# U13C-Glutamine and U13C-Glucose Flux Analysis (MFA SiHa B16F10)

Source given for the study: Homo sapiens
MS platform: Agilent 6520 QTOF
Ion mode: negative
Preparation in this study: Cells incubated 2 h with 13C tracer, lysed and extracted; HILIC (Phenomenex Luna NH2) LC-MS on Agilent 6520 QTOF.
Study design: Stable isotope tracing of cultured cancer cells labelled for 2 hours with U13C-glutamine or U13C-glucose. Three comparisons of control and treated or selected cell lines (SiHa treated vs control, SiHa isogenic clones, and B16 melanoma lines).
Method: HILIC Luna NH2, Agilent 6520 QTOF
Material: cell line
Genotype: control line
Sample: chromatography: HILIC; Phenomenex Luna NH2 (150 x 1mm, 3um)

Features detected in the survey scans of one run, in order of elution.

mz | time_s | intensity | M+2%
345.088 | 1911 | 8.7e2 | -
274.880 | 1913 | 1.1e3 | -
728.556 | 1914 | 1.1e3 | -
409.241 | 1914 | 1.1e3 | -
820.586 | 1915 | 1.1e3 | -
121.032 | 1915 | 8.4e2 | -
326.034 | 1916 | 1.2e3 | -
456.831 | 1917 | 1.2e3 | -
722.512 | 1917 | 1.0e3 | -
599.234 | 1918 | 1.3e3 | -
326.030 | 1923 | 1.3e3 | -
443.132 | 1924 | 1.3e3 | -
291.101 | 1924 | 1.1e3 | -
277.119 | 1924 | 8.7e2 | -
233.048 | 1925 | 1.9e3 | -
395.868 | 1925 | 1.3e3 | -
192.069 | 1927 | 1.2e3 | -
294.890 | 1927 | 8.4e2 | -
748.529 | 1928 | 9.2e2 | -
272.102 | 1928 | 9.1e2 | -
334.141 | 1930 | 9.7e2 | -
635.208 | 1930 | 9.4e2 | -
600.236 | 1930 | 8.9e2 | -
193.054 | 1932 | 2.1e3 | -
287.910 | 1932 | 9.1e2 | -
442.132 | 1933 | 8.9e2 | -
519.109 | 1933 | 8.5e2 | -
465.155 | 1934 | 1.7e3 | -
288.910 | 1934 | 1.6e3 | -
414.868 | 1934 | 1.0e3 | -
235.181 | 1935 | 1.6e3 | -
418.078 | 1936 | 8.9e2 | -
263.101 | 1936 | 8.7e2 | -
443.130 | 1937 | 1.5e3 | -
209.067 | 1938 | 9.5e2 | -
364.886 | 1938 | 8.8e2 | -
120.037 | 1940 | 1.4e3 | -
274.055 | 1940 | 8.5e2 | -
465.148 | 1942 | 1.4e3 | -
212.076 | 1942 | 9.3e2 | -
790.560 | 1942 | 8.7e2 | -
792.546 | 1943 | 9.9e2 | -
414.875 | 1944 | 1.1e3 | -
210.931 | 1946 | 2.5e3 | -
249.032 | 1946 | 1.8e3 | -
253.019 | 1946 | 1.6e3 | -
233.924 | 1947 | 1.9e3 | -
435.086 | 1949 | 9.6e2 | -
304.059 | 1949 | 8.8e2 | -
177.038 | 1950 | 1.7e3 | -
338.897 | 1950 | 1.3e3 | -
329.092 | 1951 | 8.5e2 | -
519.112 | 1951 | 8.4e2 | -
325.029 | 1952 | 1.8e3 | -
291.101 | 1952 | 8.6e2 | -
352.855 | 1953 | 1.2e3 | -
442.140 | 1953 | 1.1e3 | -
272.100 | 1954 | 9.6e2 | -
407.156 | 1954 | 9.0e2 | -
364.889 | 1955 | 1.1e3 | -
414.872 | 1955 | 1.0e3 | -
435.081 | 1956 | 1.0e3 | -
599.228 | 1957 | 1.4e3 | -
186.974 | 1957 | 1.4e3 | -
274.052 | 1957 | 9.0e2 | -
436.970 | 1958 | 9.2e2 | -
398.863 | 1959 | 1.1e3 | -
291.097 | 1959 | 9.8e2 | -
334.142 | 1961 | 1.0e3 | -
253.020 | 1964 | 1.3e3 | -
249.030 | 1966 | 2.0e3 | -
306.074 | 1967 | 8.4e2 | -
176.930 | 1968 | 8.8e2 | -
211.076 | 1970 | 1.8e3 | -
356.991 | 1970 | 1.0e3 | -
822.590 | 1971 | 8.5e2 | -
120.035 | 1972 | 8.6e2 | -
338.898 | 1974 | 9.5e2 | -
253.017 | 1975 | 1.4e3 | -
141.016 | 1975 | 1.1e3 | -
272.101 | 1976 | 8.4e2 | -
120.037 | 1977 | 9.8e2 | -
409.237 | 1977 | 9.6e2 | -
436.971 | 1977 | 9.6e2 | -
306.076 | 1977 | 8.6e2 | -
171.138 | 1978 | 9.8e2 | -
253.021 | 1979 | 1.4e3 | -
356.996 | 1979 | 1.2e3 | -
267.147 | 1979 | 1.0e3 | -
176.982 | 1979 | 9.9e2 | -
121.029 | 1980 | 8.7e2 | -
212.078 | 1982 | 1.1e3 | -
465.153 | 1983 | 1.4e3 | -
134.973 | 1983 | 1.1e3 | -
150.936 | 1985 | 8.6e2 | -
442.134 | 1986 | 1.1e3 | -
435.083 | 1987 | 2.4e3 | -
326.032 | 1987 | 2.4e3 | -
289.057 | 1987 | 1.9e3 | -
253.018 | 1987 | 1.3e3 | -
373.084 | 1987 | 1.3e3 | -
291.099 | 1988 | 1.0e3 | -
325.028 | 1989 | 1.7e3 | -
456.832 | 1989 | 1.1e3 | -
233.923 | 1991 | 1.6e3 | -
274.879 | 1991 | 8.4e2 | -
176.981 | 1992 | 1.0e3 | -
177.043 | 1993 | 1.6e3 | -
176.927 | 1994 | 8.6e2 | -
436.969 | 1994 | 8.4e2 | -
157.123 | 1995 | 1.6e3 | -
407.156 | 1996 | 9.5e2 | -
209.069 | 1996 | 9.2e2 | -
742.537 | 1997 | 9.8e2 | -
329.092 | 1998 | 9.2e2 | -
318.147 | 1999 | 8.9e2 | -
352.858 | 2000 | 1.2e3 | -
261.056 | 2000 | 9.5e2 | -
848.609 | 2001 | 1.0e3 | -
327.027 | 2001 | 9.9e2 | -
120.037 | 2003 | 1.3e3 | -
338.896 | 2003 | 1.3e3 | -
334.143 | 2005 | 9.6e2 | -
293.890 | 2007 | 1.0e3 | -
439.114 | 2007 | 9.1e2 | -
285.047 | 2009 | 1.6e3 | -
234.920 | 2009 | 1.2e3 | -
254.906 | 2010 | 8.9e2 | -
291.099 | 2011 | 1.1e3 | -
312.903 | 2011 | 9.2e2 | -
335.901 | 2012 | 1.6e3 | -
277.120 | 2012 | 9.4e2 | -
846.630 | 2013 | 1.2e3 | -
177.043 | 2015 | 1.4e3 | -
214.912 | 2015 | 8.7e2 | -
194.937 | 2016 | 2.2e3 | -
465.166 | 2016 | 1.4e3 | -
253.019 | 2019 | 1.4e3 | -
635.205 | 2019 | 8.4e2 | -
848.619 | 2020 | 1.1e3 | -
150.932 | 2022 | 8.7e2 | -
234.923 | 2023 | 1.4e3 | -
253.021 | 2023 | 1.2e3 | -
266.153 | 2024 | 1.4e3 | -
356.993 | 2024 | 9.9e2 | -
186.974 | 2025 | 1.0e3 | -
176.929 | 2025 | 9.0e2 | -
194.939 | 2026 | 1.9e3 | -
209.067 | 2026 | 1.1e3 | -
177.041 | 2028 | 1.8e3 | -
227.201 | 2028 | 1.4e3 | -
176.985 | 2029 | 9.1e2 | -
266.151 | 2030 | 1.2e3 | -
261.059 | 2030 | 9.5e2 | -
821.585 | 2030 | 8.8e2 | -
318.148 | 2031 | 1.0e3 | -
293.887 | 2031 | 8.6e2 | -
327.028 | 2031 | 8.5e2 | -
176.982 | 2033 | 1.1e3 | -
253.021 | 2034 | 1.6e3 | -
846.626 | 2034 | 1.1e3 | -
289.059 | 2035 | 2.3e3 | -
211.077 | 2035 | 2.0e3 | -
329.095 | 2035 | 9.4e2 | -
414.871 | 2035 | 8.4e2 | -
465.173 | 2037 | 1.6e3 | -
846.634 | 2037 | 9.2e2 | -
327.024 | 2037 | 8.5e2 | -
249.030 | 2040 | 1.7e3 | -
171.139 | 2043 | 1.1e3 | -
186.974 | 2044 | 1.1e3 | -
274.053 | 2044 | 9.4e2 | -
274.882 | 2045 | 8.6e2 | -
234.920 | 2046 | 1.1e3 | -
338.895 | 2046 | 8.7e2 | -
192.066 | 2047 | 8.8e2 | -
337.897 | 2048 | 1.3e3 | -
397.860 | 2048 | 1.0e3 | -
325.031 | 2049 | 1.5e3 | -
345.090 | 2049 | 8.8e2 | -
141.014 | 2050 | 1.5e3 | -
233.047 | 2051 | 1.7e3 | -
329.093 | 2051 | 9.3e2 | -
291.097 | 2055 | 9.2e2 | -
253.019 | 2056 | 1.4e3 | -
334.146 | 2057 | 8.7e2 | -
156.949 | 2059 | 1.2e3 | -
186.971 | 2059 | 1.0e3 | -
212.076 | 2061 | 9.4e2 | -
418.077 | 2062 | 1.0e3 | -
289.057 | 2064 | 1.7e3 | -
337.899 | 2067 | 1.1e3 | -
318.147 | 2068 | 1.1e3 | -
967.999 | 2069 | 9.0e2 | -
600.234 | 2070 | 1.0e3 | -
356.996 | 2070 | 9.5e2 | -
272.100 | 2070 | 8.8e2 | -
212.075 | 2072 | 8.8e2 | -
249.031 | 2073 | 2.2e3 | -
289.060 | 2073 | 2.0e3 | -
249.034 | 2074 | 2.0e3 | -
465.156 | 2074 | 1.6e3 | -
234.921 | 2074 | 1.2e3 | -
325.027 | 2076 | 1.6e3 | -
141.016 | 2076 | 1.3e3 | -
327.028 | 2076 | 9.5e2 | -
227.201 | 2083 | 1.1e3 | -
199.169 | 2083 | 8.7e2 | -
272.104 | 2084 | 8.4e2 | -
418.073 | 2086 | 9.6e2 | -
439.108 | 2091 | 1.1e3 | -
409.240 | 2092 | 9.2e2 | -
